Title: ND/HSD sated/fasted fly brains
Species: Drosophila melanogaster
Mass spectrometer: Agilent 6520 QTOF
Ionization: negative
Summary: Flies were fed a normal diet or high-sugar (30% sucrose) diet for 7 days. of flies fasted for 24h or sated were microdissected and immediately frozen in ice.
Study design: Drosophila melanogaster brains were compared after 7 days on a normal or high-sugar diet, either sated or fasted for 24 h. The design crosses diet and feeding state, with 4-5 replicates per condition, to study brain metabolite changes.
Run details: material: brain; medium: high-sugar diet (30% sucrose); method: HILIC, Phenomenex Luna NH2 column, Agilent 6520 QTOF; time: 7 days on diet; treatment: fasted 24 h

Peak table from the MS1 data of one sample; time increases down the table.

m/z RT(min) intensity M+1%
132.937 19.48 1.9e3 -
475.844 19.48 1.8e3 -
270.882 19.48 1.7e3 -
664.119 19.48 1.1e3 -
439.878 19.48 8.3e2 -
494.945 19.48 6.7e2 -
114.929 19.49 1.1e3 -
494.939 19.49 7.2e2 -
208.072 19.49 6.6e2 -
176.981 19.51 8.1e2 -
354.862 19.53 6.6e2 -
595.004 19.54 1.8e3 19
735.943 19.54 9.5e2 -
520.020 19.54 8.5e2 -
587.973 19.54 6.4e2 -
450.028 19.56 1.7e3 -
528.005 19.56 1.2e3 -
639.952 19.56 1.2e3 52
675.971 19.56 9.0e2 -
416.959 19.56 8.9e2 -
715.099 19.56 8.4e2 -
428.002 19.56 8.3e2 -
363.077 19.56 6.7e2 -
418.004 19.56 6.7e2 -
150.979 19.56 6.4e2 -
134.048 19.58 2.0e3 -
708.136 19.58 1.9e3 -
383.058 19.58 1.7e3 -
211.002 19.58 1.5e3 -
330.900 19.58 1.1e3 -
98.954 19.58 1.0e3 -
691.978 19.58 7.9e2 -
283.263 19.58 7.0e2 -
338.067 19.58 6.6e2 -
338.892 19.59 1.3e3 -
512.083 19.61 1.2e3 -
481.987 19.61 1.2e3 -
390.868 19.61 9.9e2 -
152.931 19.61 9.2e2 -
459.051 19.63 1.9e3 -
350.855 19.63 9.3e2 -
432.824 19.63 6.8e2 -
171.136 19.63 6.5e2 -
314.886 19.64 1.2e3 -
143.012 19.66 9.3e2 -
272.873 19.68 1.8e3 -
353.028 19.69 1.4e3 -
118.952 19.69 8.2e2 -
122.133 19.69 6.9e2 -
354.035 19.69 6.7e2 -
365.165 19.71 1.0e3 -
356.858 19.71 8.4e2 -
369.004 19.74 8.4e2 -
691.978 19.76 7.3e2 -
96.970 19.78 1.6e3 -
334.877 19.79 1.6e3 -
276.894 19.79 9.8e2 -
300.949 19.79 7.8e2 -
358.878 19.79 7.4e2 -
329.028 19.81 7.5e2 -
334.872 19.83 1.9e3 -
175.947 19.84 2.0e3 -
291.029 19.84 8.8e2 -
260.912 19.84 7.9e2 -
280.909 19.84 6.4e2 -
196.928 19.86 1.8e3 -
358.883 19.86 8.1e2 -
278.919 19.89 1.3e3 -
356.865 19.89 8.7e2 -
983.997 19.89 6.6e2 -
276.890 19.91 8.5e2 -
1030.020 19.91 6.7e2 -
350.852 19.93 1.1e3 -
138.934 19.93 8.6e2 -
432.821 19.94 1.6e3 31
392.858 19.94 1.4e3 -
354.852 19.94 1.3e3 -
486.856 19.94 9.4e2 -
376.846 19.94 9.2e2 -
512.791 19.94 7.8e2 -
452.825 19.94 7.7e2 -
256.897 19.96 1.8e3 -
408.877 19.96 1.7e3 -
432.824 19.96 1.3e3 37
214.936 19.96 1.3e3 -
477.824 19.96 7.2e2 -
417.859 19.96 7.2e2 -
253.923 19.96 6.8e2 -
478.831 19.96 6.6e2 -
494.824 19.96 6.4e2 -
450.833 19.98 1.4e3 -
468.844 19.98 1.3e3 31
398.855 19.98 1.2e3 -
306.074 19.98 1.2e3 -
475.833 19.98 9.6e2 -
554.806 19.98 7.7e2 -
259.919 19.98 7.4e2 -
510.801 19.98 6.7e2 -
416.861 19.99 1.5e3 -
394.839 19.99 1.1e3 -
